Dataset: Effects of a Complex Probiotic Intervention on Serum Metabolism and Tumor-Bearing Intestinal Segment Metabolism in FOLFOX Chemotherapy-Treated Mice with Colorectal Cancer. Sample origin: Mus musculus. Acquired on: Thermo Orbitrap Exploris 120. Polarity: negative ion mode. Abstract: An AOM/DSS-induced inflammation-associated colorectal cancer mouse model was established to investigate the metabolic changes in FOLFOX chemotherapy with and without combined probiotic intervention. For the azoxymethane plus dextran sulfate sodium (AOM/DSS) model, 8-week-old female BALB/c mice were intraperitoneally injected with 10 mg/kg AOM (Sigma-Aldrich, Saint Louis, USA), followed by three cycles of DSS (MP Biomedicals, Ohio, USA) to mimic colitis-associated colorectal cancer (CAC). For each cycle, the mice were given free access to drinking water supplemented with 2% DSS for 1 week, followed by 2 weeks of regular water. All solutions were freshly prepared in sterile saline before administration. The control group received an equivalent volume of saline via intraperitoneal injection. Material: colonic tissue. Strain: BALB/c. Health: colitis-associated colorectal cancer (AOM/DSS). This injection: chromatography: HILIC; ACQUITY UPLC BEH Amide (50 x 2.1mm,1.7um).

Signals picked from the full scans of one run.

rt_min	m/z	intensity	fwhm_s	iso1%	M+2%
3.67	242.051	1.0e7	3	7	2
3.67	121.032	6.3e6	3	-	-
3.67	188.056	5.0e6	3	7	-
3.67	193.035	3.9e6	3	7	-
3.68	239.076	6.4e7	3	9	2
3.68	179.055	6.0e7	3	6	1
3.68	284.097	1.1e7	3	10	2
3.68	131.046	7.6e6	4	4	-
3.68	161.045	5.7e6	3	8	-
3.68	182.022	5.0e6	3	4	-
3.68	325.124	4.3e6	3	11	-
3.68	311.108	2.6e6	3	10	-
3.69	398.118	2.9e6	4	12	3
3.70	316.115	4.1e7	3	11	2
3.70	242.079	1.9e7	3	7	-
3.70	573.217	6.2e6	3	21	-
3.71	147.029	2.5e6	5	6	-
3.72	174.040	2.8e7	3	6	1
3.73	101.024	2.8e6	11	-	-
3.73	403.147	2.2e6	3	14	-
3.74	214.048	5.0e7	3	5	1
3.74	102.056	2.9e6	2	-	-
3.74	429.103	2.2e6	2	12	-
3.75	146.045	1.2e8	3	6	1
3.75	152.059	4.8e7	3	-	-
3.75	315.080	9.7e6	3	11	2
3.75	321.093	7.5e6	3	6	2
3.75	383.082	7.0e6	3	11	-
3.75	128.035	4.6e6	3	4	-
3.75	451.084	3.4e6	3	13	-
3.75	261.072	3.0e6	3	-	-
3.75	389.096	2.5e6	3	7	-
3.76	337.061	3.1e6	3	9	-
3.76	343.075	2.6e6	3	5	-
3.76	168.027	2.1e6	5	6	-
3.78	231.022	2.3e6	5	5	-
3.80	133.013	9.6e7	3	5	1
3.80	132.030	3.1e7	3	3	1
3.80	115.003	5.1e6	3	5	1
3.80	301.064	2.9e6	3	10	-
3.81	287.048	5.1e6	4	8	2
3.81	88.040	2.1e6	9	3	-
3.82	236.987	4.1e6	4	-	-
3.82	352.995	3.1e6	3	-	-
3.83	382.099	2.4e6	3	16	-
3.85	141.016	4.1e6	10	-	-
3.90	346.054	3.6e6	4	10	2
3.93	258.037	3.4e6	4	7	2
3.94	323.027	5.6e6	4	9	2
3.98	88.988	4.7e6	5	-	-
4.01	194.926	2.4e8	4	0	9
4.01	96.959	1.7e8	4	0	4
4.01	174.937	4.4e6	5	-	-
4.01	195.926	3.7e6	3	-	-
4.01	292.894	2.4e6	3	-	-
4.01	176.916	2.2e6	3	-	-
4.03	216.908	8.9e6	4	-	-
4.03	336.857	3.4e6	5	-	-
4.04	606.072	2.8e6	3	21	-
4.06	88.988	7.6e6	5	-	-
4.07	173.008	2.1e7	3	6	1
4.07	133.014	8.7e6	18	5	-
4.07	129.019	7.5e6	3	5	-
4.07	110.985	2.6e6	6	-	-
4.07	85.029	2.1e6	3	5	-
4.08	333.058	2.7e7	3	10	2
4.08	346.054	4.5e6	5	10	2
4.09	325.033	2.7e6	3	-	-
4.09	168.990	2.2e6	5	3	-
4.11	317.098	2.4e6	3	-	-
4.11	96.969	2.1e6	21	-	-
4.12	212.980	2.5e7	3	5	1
4.12	322.043	1.2e7	5	9	2
4.14	229.011	4.0e6	9	6	-
4.16	289.067	7.6e6	3	11	-
4.16	271.056	4.3e6	3	11	-
4.16	323.027	2.4e6	5	10	-
4.17	337.081	2.8e6	3	10	3
4.19	175.024	2.1e6	3	-	-
4.22	347.038	4.6e6	5	11	2
4.23	288.949	2.6e6	19	-	-
4.23	300.048	2.4e6	8	10	2
4.25	261.072	2.0e6	3	10	-
4.27	482.100	4.1e6	3	18	9
4.27	275.088	3.1e6	3	11	-
4.31	154.974	1.3e7	4	2	1
4.31	88.988	9.4e6	4	-	-
4.34	289.032	2.3e6	5	8	-
4.36	362.049	2.2e6	6	11	2
4.39	191.019	5.2e7	48	7	1
4.39	294.992	2.1e6	7	8	3
4.40	425.079	2.6e6	5	16	9
4.43	259.021	1.6e7	5	7	2
4.43	88.988	9.9e6	7	-	-
4.43	174.988	4.2e6	12	6	2
4.43	519.050	3.3e6	3	14	5
4.44	356.998	4.8e6	6	8	3
4.44	366.982	4.0e6	3	-	-
4.46	140.011	2.0e6	2	-	-
4.52	140.011	6.4e6	7	-	-
